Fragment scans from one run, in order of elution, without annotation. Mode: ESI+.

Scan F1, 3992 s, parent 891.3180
**W, ≤ 10 %** 707.614 / 685.471 / 566.543 / 543.941 / 521.874 / 431.363 / 415.946 / 325.985 / 206.994 / 110.982 / 101.967 / 92.116
**VS, > 70 %** 184.074

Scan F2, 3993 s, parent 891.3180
**W, ≤ 10 %** 747.004 / 746.277 / 734.913 / 621.788 / 605.635 / 464.443 / 256.195
**M, 10–30 %** 883.361 / 882.043 / 859.770 / 858.164 / 855.816 / 846.786 / 833.946 / 831.188 / 827.772 / 824.099 / 804.791 / 790.383 / 782.348 / 760.855 / 707.821 / 706.964 / 690.818 / 653.673 / 601.824 / 505.494 / 496.662
**S, 30–70 %** 832.791 / 809.739 / 806.903 / 522.843 / 184.088
**VS, > 70 %** 873.879 / 872.883 / 831.893

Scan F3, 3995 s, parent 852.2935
**W, ≤ 10 %** 792.617 / 710.615 / 673.699 / 321.339 / 320.331 / 293.303 / 164.008 / 146.981 / 125.000
**M, 10–30 %** 668.627 / 292.301 / 185.077
**VS, > 70 %** 184.074

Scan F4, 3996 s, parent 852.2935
**W, ≤ 10 %** 577.690 / 241.124 / 211.028
**M, 10–30 %** 833.951 / 792.057 / 770.852 / 689.915 / 671.961 / 671.332 / 447.235 / 374.261 / 369.239 / 301.166 / 299.148 / 298.098 / 296.118 / 295.072 / 283.047 / 227.062 / 225.095 / 224.037 / 222.089 / 209.059 / 207.014
**S, 30–70 %** 835.163 / 793.738 / 711.773 / 373.156 / 372.164 / 371.142 / 370.365 / 297.089 / 223.042 / 221.039 / 184.004
**VS, > 70 %** 792.763

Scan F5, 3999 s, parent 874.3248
**W, ≤ 10 %** 857.718 / 839.931 / 838.891 / 836.717 / 831.780 / 828.793 / 816.839 / 812.397 / 785.726 / 777.848 / 750.846 / 740.779 / 736.608 / 727.367 / 691.634 / 690.656 / 687.769 / 623.699 / 606.480 / 600.715 / 575.481 / 572.678 / 571.482 / 536.618 / 493.552 / 308.098
**M, 10–30 %** 855.810 / 814.109 / 733.919 / 590.610 / 492.516
**S, 30–70 %** 856.896 / 815.713 / 689.695 / 184.043
**VS, > 70 %** 814.753

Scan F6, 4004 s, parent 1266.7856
**W, ≤ 10 %** 1237.000 / 1135.430 / 910.786 / 643.376 / 379.759
**M, 10–30 %** 1258.566 / 1240.067 / 1205.352 / 1189.703 / 1179.063 / 1161.227 / 1127.498 / 1125.890 / 1114.954 / 1079.138 / 1035.783 / 873.785 / 854.908 / 838.836 / 812.735 / 801.805 / 783.076 / 668.850 / 664.904 / 640.620 / 622.680 / 618.221 / 614.665 / 565.259 / 443.350 / 409.481
**S, 30–70 %** 1250.246 / 1207.457 / 692.852
**VS, > 70 %** 1249.443 / 1248.675

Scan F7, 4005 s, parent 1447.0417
**M, 10–30 %** 1417.623 / 1386.964 / 1386.267 / 1352.719 / 1339.888 / 1276.713 / 1142.774 / 943.882 / 906.791 / 878.698 / 874.728 / 873.840 / 872.567 / 870.975 / 869.715 / 853.634 / 850.684 / 842.923 / 827.613 / 825.481 / 808.575 / 767.903 / 708.569 / 640.543 / 577.698 / 409.338 / 325.664
**S, 30–70 %** 1429.496 / 1428.489 / 1328.778 / 1294.199 / 1171.853 / 871.629 / 855.607 / 844.553
**VS, > 70 %** 1447.051

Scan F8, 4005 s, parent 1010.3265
**W, ≤ 10 %** 997.474 / 695.184 / 632.280 / 597.212 / 489.733 / 476.446 / 473.458 / 403.898 / 324.002 / 323.798 / 287.860 / 254.049 / 223.065 / 184.074 / 93.110
**M, 10–30 %** 238.079
**VS, > 70 %** 237.080

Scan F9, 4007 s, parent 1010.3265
**M, 10–30 %** 996.086 / 992.123 / 985.418 / 969.079 / 954.083 / 953.013 / 952.062 / 950.268 / 939.310 / 937.256 / 935.877 / 927.012 / 924.154 / 922.056 / 910.155 / 883.037 / 870.300 / 865.085 / 836.103 / 737.906 / 729.030 / 702.721 / 629.618 / 608.183 / 604.816 / 603.701 / 525.061 / 480.541 / 459.205 / 386.312 / 372.345 / 223.139
**S, 30–70 %** 951.447 / 237.170
**VS, > 70 %** 994.319 / 993.221

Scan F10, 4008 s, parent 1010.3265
**W, ≤ 10 %** 963.847 / 955.845 / 925.594 / 827.758 / 669.879 / 614.675 / 557.593 / 432.418 / 408.250
**M, 10–30 %** 966.364 / 952.845 / 952.045 / 951.093 / 948.939 / 948.177 / 946.355 / 921.960 / 908.123 / 896.149 / 894.845 / 882.178 / 865.569 / 728.418 / 722.938 / 673.500 / 602.686 / 429.145 / 371.270 / 315.296 / 311.070
**S, 30–70 %** 993.031 / 974.047 / 924.685 / 603.701 / 237.039
**VS, > 70 %** 992.069

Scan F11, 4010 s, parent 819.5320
**W, ≤ 10 %** 801.046 / 773.228 / 763.771 / 759.709 / 758.906 / 756.879 / 678.721 / 634.721 / 518.019 / 504.487 / 480.669 / 462.679 / 347.422 / 235.242 / 185.009 / 184.071
**M, 10–30 %** 802.297 / 760.724 / 322.035
**VS, > 70 %** 463.552

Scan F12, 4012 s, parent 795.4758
**W, ≤ 10 %** 776.916 / 775.818 / 774.049 / 765.827 / 760.754 / 759.783 / 752.502 / 739.713 / 737.696 / 721.967 / 670.823 / 653.799 / 633.694 / 627.801 / 616.772 / 614.712 / 611.741 / 590.610 / 527.438 / 526.442 / 524.730 / 439.479 / 420.672 / 402.834 / 307.313 / 185.101
**M, 10–30 %** 778.561 / 777.888 / 738.689 / 654.734 / 612.686 / 340.049
**S, 30–70 %** 184.010
**VS, > 70 %** 736.664 / 735.649 / 421.469

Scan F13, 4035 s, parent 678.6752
**W, ≤ 10 %** 394.068 / 253.840 / 253.784 / 245.868
**M, 10–30 %** 549.387 / 545.667 / 507.223 / 468.386 / 352.001 / 222.169 / 156.803 / 119.096 / 95.979
**S, 30–70 %** 660.709 / 264.267
**VS, > 70 %** 184.073

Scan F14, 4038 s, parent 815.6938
**W, ≤ 10 %** 797.176 / 759.795 / 756.735 / 755.918 / 674.742 / 545.345 / 475.453 / 379.108 / 186.000
**M, 10–30 %** 797.881 / 185.020
**VS, > 70 %** 184.013

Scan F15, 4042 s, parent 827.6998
**W, ≤ 10 %** 810.868 / 809.239 / 791.879 / 784.835 / 770.880 / 769.725 / 768.713 / 767.907 / 742.700 / 726.064 / 686.757 / 591.573 / 518.929 / 184.802
**S, 30–70 %** 809.878
**VS, > 70 %** 184.003

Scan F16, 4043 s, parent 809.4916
**W, ≤ 10 %** 791.951 / 791.002 / 749.583 / 361.446 / 321.366 / 319.381 / 305.350
**M, 10–30 %** 792.631 / 750.739 / 340.014
**S, 30–70 %** 417.483
**VS, > 70 %** 435.475

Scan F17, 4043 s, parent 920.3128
**W, ≤ 10 %** 369.123 / 359.030 / 341.018 / 313.115 / 285.010 / 283.031 / 266.999 / 227.023 / 209.012 / 184.074 / 167.056 / 147.066
**M, 10–30 %** 355.071 / 295.104 / 207.033
**S, 30–70 %** 299.062 / 281.052 / 239.095 / 149.045
**VS, > 70 %** 225.043 / 221.085

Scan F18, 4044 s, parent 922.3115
**W, ≤ 10 %** 371.120 / 370.123 / 369.122 / 359.029 / 357.069 / 356.071 / 355.070 / 341.020 / 313.115 / 297.101 / 296.104 / 285.010 / 283.049 / 241.092 / 209.012 / 208.033 / 151.042 / 150.044 / 147.066
**M, 10–30 %** 301.060 / 300.062 / 295.104 / 282.052 / 240.096 / 227.039 / 226.043 / 223.081 / 222.085 / 207.033 / 167.056
**S, 30–70 %** 299.062 / 281.052 / 239.095 / 149.045
**VS, > 70 %** 225.043 / 221.085

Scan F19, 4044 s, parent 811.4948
**W, ≤ 10 %** 777.448 / 750.576 / 736.963 / 679.488 / 626.594 / 607.379 / 606.553 / 574.016 / 559.006 / 395.261 / 390.725 / 303.922 / 293.857 / 257.218 / 185.077 / 95.092
**M, 10–30 %** 752.612 / 752.504 / 751.608 / 751.496 / 628.534 / 627.594 / 605.551
**S, 30–70 %** 627.528 / 146.982
**VS, > 70 %** 184.074

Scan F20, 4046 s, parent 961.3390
**W, ≤ 10 %** 927.565 / 919.180 / 918.021 / 915.261 / 902.997 / 900.808 / 888.091 / 883.872 / 877.698 / 876.857 / 861.932 / 841.716 / 840.688 / 836.627 / 830.097 / 812.111 / 809.926 / 778.993 / 772.049 / 771.233 / 748.536 / 716.785 / 714.876 / 677.995 / 624.606 / 605.725 / 543.654 / 439.430 / 338.329
**M, 10–30 %** 943.169 / 926.961 / 925.850 / 901.867 / 875.750
**S, 30–70 %** 945.041
**VS, > 70 %** 943.985

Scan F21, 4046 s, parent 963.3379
**W, ≤ 10 %** 941.115 / 931.612 / 929.893 / 929.001 / 923.100 / 919.556 / 906.929 / 906.283 / 889.011 / 875.900 / 857.763 / 821.917 / 809.815 / 791.900 / 727.758 / 693.825 / 655.756 / 637.843 / 632.917 / 615.666 / 579.630 / 469.425 / 414.368 / 269.259 / 197.104
**M, 10–30 %** 944.911 / 927.860 / 902.868 / 886.909 / 878.904 / 877.712 / 795.722 / 699.920
**S, 30–70 %** 946.971 / 903.868
**VS, > 70 %** 945.964

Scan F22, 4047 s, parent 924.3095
**W, ≤ 10 %** 371.119 / 369.124 / 357.070 / 356.071 / 355.071 / 302.061 / 284.048 / 242.093 / 224.083 / 209.028 / 209.013 / 208.032
**M, 10–30 %** 301.060 / 300.063 / 297.101 / 296.104 / 295.103 / 283.049 / 282.052 / 281.051 / 241.092 / 240.096 / 226.044 / 207.032 / 167.056 / 151.042 / 150.044 / 147.066
**S, 30–70 %** 299.062 / 239.095 / 227.040 / 223.081 / 222.085
**VS, > 70 %** 225.044 / 221.085 / 149.045

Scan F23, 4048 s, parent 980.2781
**W, ≤ 10 %** 945.942 / 885.700 / 743.423 / 637.336 / 590.265 / 489.051 / 460.952 / 418.994 / 324.986 / 295.103 / 257.042 / 236.783 / 227.023 / 223.064 / 209.011 / 184.075
**M, 10–30 %** 475.005 / 429.089 / 400.985 / 344.977 / 326.966 / 266.999 / 207.033 / 167.056 / 147.066
**S, 30–70 %** 415.037 / 285.010 / 239.095 / 225.043
**VS, > 70 %** 359.029 / 355.071 / 341.018 / 299.062 / 281.052 / 221.085 / 149.045

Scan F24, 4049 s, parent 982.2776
**W, ≤ 10 %** 416.040 / 400.989 / 287.006 / 227.042 / 223.082 / 184.075 / 150.044
**M, 10–30 %** 431.085 / 429.089 / 417.036 / 344.975 / 343.017 / 342.018 / 301.058 / 300.062 / 285.009 / 283.049 / 282.053 / 226.043 / 222.087 / 167.055 / 147.066
**S, 30–70 %** 415.038 / 361.027 / 360.029 / 359.029 / 357.069 / 356.071 / 341.019 / 239.096 / 225.044
**VS, > 70 %** 355.071 / 299.063 / 281.051 / 221.085 / 149.045

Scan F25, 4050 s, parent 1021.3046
**W, ≤ 10 %** 999.902 / 992.983 / 978.065 / 975.596 / 927.300 / 900.198 / 888.994 / 877.817 / 874.486 / 856.866 / 850.769 / 839.931 / 837.705 / 769.717 / 718.990 / 689.682 / 659.802 / 658.662 / 631.819 / 531.718 / 510.787 / 457.365 / 399.449 / 390.045 / 270.266
**M, 10–30 %** 991.131 / 979.348 / 962.669 / 960.606 / 613.762
**S, 30–70 %** 1004.155 / 1003.193 / 961.783
**VS, > 70 %** 525.778 / 524.739 / 497.698

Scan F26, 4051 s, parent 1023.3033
**M, 10–30 %** 987.809 / 976.979 / 963.037 / 959.571 / 943.906 / 938.198 / 936.046 / 922.056 / 921.147 / 911.086 / 877.687 / 876.817 / 865.502 / 862.831 / 824.571 / 739.721 / 727.625 / 712.741 / 668.776 / 639.542 / 631.846 / 601.466 / 551.704 / 526.774 / 525.801 / 496.868 / 420.274 / 393.193 / 265.241
**S, 30–70 %** 1006.154 / 965.914 / 964.838 / 963.763 / 524.665 / 497.816
**VS, > 70 %** 1005.167

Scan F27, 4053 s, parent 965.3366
**W, ≤ 10 %** 880.828 / 877.858 / 876.487 / 808.569 / 667.625 / 659.993 / 654.789 / 505.498
**M, 10–30 %** 956.616 / 948.885 / 929.988 / 922.811 / 908.571 / 907.924 / 904.834 / 887.894 / 823.480 / 783.815 / 781.933 / 769.851 / 683.746 / 680.905 / 657.682 / 655.740 / 644.780 / 572.542 / 562.492 / 524.710 / 347.223 / 292.202
**S, 30–70 %** 906.769 / 656.710 / 291.355
**VS, > 70 %** 948.069 / 946.880 / 905.857

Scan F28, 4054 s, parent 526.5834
**W, ≤ 10 %** 508.677
**VS, > 70 %** 507.724

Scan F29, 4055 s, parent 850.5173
**W, ≤ 10 %** 841.559 / 833.715 / 832.918 / 831.969 / 819.544 / 815.826 / 814.598 / 807.735 / 805.018 / 794.708 / 768.724 / 727.819 / 709.780 / 668.711 / 666.762 / 579.465 / 577.820 / 576.692 / 567.888 / 546.489 / 492.567 / 371.223 / 295.102 / 283.306 / 185.074
**M, 10–30 %** 667.675
**S, 30–70 %** 790.740 / 183.983
**VS, > 70 %** 791.727

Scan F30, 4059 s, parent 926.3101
**W, ≤ 10 %** 890.305 / 884.614 / 865.049 / 849.247 / 844.783 / 783.826 / 691.568 / 673.737 / 639.492 / 625.508 / 614.648 / 369.244 / 241.035
**M, 10–30 %** 891.091 / 883.366 / 868.771 / 867.850 / 863.765 / 841.691 / 840.772 / 838.004 / 806.752 / 641.493 / 627.453 / 373.143 / 372.399 / 371.168 / 370.110 / 298.198 / 297.159 / 223.098 / 221.061
**S, 30–70 %** 865.828
**VS, > 70 %** 908.853 / 907.836 / 866.751

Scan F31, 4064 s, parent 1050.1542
**W, ≤ 10 %** 527.589 / 508.574 / 507.570 / 506.567 / 300.327 / 298.338 / 297.335 / 273.299 / 272.295 / 270.307 / 269.304
**M, 10–30 %** 296.332 / 268.301
**S, 30–70 %** 526.584 / 524.578
**VS, > 70 %** 525.581

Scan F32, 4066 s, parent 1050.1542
**S, 30–70 %** 526.650 / 524.771
**VS, > 70 %** 525.702

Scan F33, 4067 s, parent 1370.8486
**M, 10–30 %** 1355.364 / 1340.390 / 1324.308 / 1322.712 / 1148.021 / 1134.468 / 991.744 / 988.918 / 811.729 / 797.842 / 768.787 / 763.668 / 762.800 / 737.192 / 687.623 / 651.106 / 636.765 / 430.519 / 372.091
**S, 30–70 %** 1362.565 / 1344.785 / 1338.062 / 1314.183 / 1312.230 / 1296.561 / 1283.130 / 1222.353 / 1158.541 / 1118.483 / 1117.864 / 1102.289 / 951.958 / 848.941 / 844.052
**VS, > 70 %** 1354.387 / 1353.434

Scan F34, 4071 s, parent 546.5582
**W, ≤ 10 %** 531.535 / 322.308 / 294.277
**M, 10–30 %** 321.300 / 293.269
**VS, > 70 %** 546.559

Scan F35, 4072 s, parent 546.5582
**W, ≤ 10 %** 538.153 / 537.276 / 531.654 / 530.625 / 527.979 / 514.745 / 510.339 / 500.499 / 491.524 / 490.530 / 489.408 / 487.329 / 486.478 / 484.551 / 470.342 / 464.985 / 427.422 / 392.475 / 335.404 / 296.285 / 295.296 / 292.328 / 278.290 / 276.246 / 263.223 / 262.295 / 227.194 / 203.262 / 131.165
**M, 10–30 %** 528.604 / 473.550
**S, 30–70 %** 529.506 / 321.355 / 293.367
**VS, > 70 %** 322.324 / 294.271

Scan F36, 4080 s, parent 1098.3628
**W, ≤ 10 %** 981.020 / 967.414 / 808.721 / 731.676 / 636.915 / 622.803 / 446.703 / 428.400 / 424.699 / 359.030 / 355.073 / 295.102 / 282.052 / 259.864 / 239.095 / 236.991 / 227.141 / 209.012 / 208.035 / 106.032
**M, 10–30 %** 490.311 / 299.063 / 281.051 / 252.096 / 226.044 / 224.064 / 221.085 / 207.033 / 149.045
**S, 30–70 %** 251.096 / 223.064
**VS, > 70 %** 225.043

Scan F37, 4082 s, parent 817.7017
**W, ≤ 10 %** 800.921 / 761.731 / 759.787 / 758.571 / 757.783 / 676.798 / 185.993
**M, 10–30 %** 799.786 / 184.974
**VS, > 70 %** 183.997

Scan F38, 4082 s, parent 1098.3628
**W, ≤ 10 %** 894.387 / 622.547 / 529.485 / 490.313 / 404.451 / 378.719 / 365.437 / 338.750 / 285.151 / 274.241 / 241.951 / 239.096 / 227.025 / 216.092 / 183.955 / 150.164
**M, 10–30 %** 299.062 / 281.051 / 251.096 / 221.085 / 209.012 / 207.033 / 149.046
**S, 30–70 %** 223.064
**VS, > 70 %** 225.043

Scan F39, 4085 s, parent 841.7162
**W, ≤ 10 %** 824.988 / 807.025 / 794.777 / 783.729 / 782.783 / 781.757 / 764.747 / 756.785 / 656.738 / 576.716 / 574.735 / 573.745 / 570.711 / 563.637 / 522.627 / 521.689 / 184.968
**S, 30–70 %** 823.849
**VS, > 70 %** 184.033

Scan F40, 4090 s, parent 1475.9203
**W, ≤ 10 %** 1458.417 / 1457.387 / 1434.945 / 1413.439 / 1388.307 / 1264.020 / 1224.520 / 1173.931 / 1143.681 / 937.606 / 903.938 / 900.455 / 857.590 / 854.863 / 849.611 / 837.969 / 746.879 / 577.638 / 576.660 / 575.666 / 564.605 / 506.889
**M, 10–30 %** 1417.372 / 907.921 / 901.609 / 883.575 / 877.605 / 874.681 / 871.432 / 853.815 / 601.558
**S, 30–70 %** 881.625 / 873.703 / 855.623
**VS, > 70 %** 899.549 / 875.722

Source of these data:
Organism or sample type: Homo sapiens
Acquired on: LTQ Orbitrap Velos
Material: primary lung fibroblasts
Time: 12 h
Treatment: icMERS-CoV infection
Method: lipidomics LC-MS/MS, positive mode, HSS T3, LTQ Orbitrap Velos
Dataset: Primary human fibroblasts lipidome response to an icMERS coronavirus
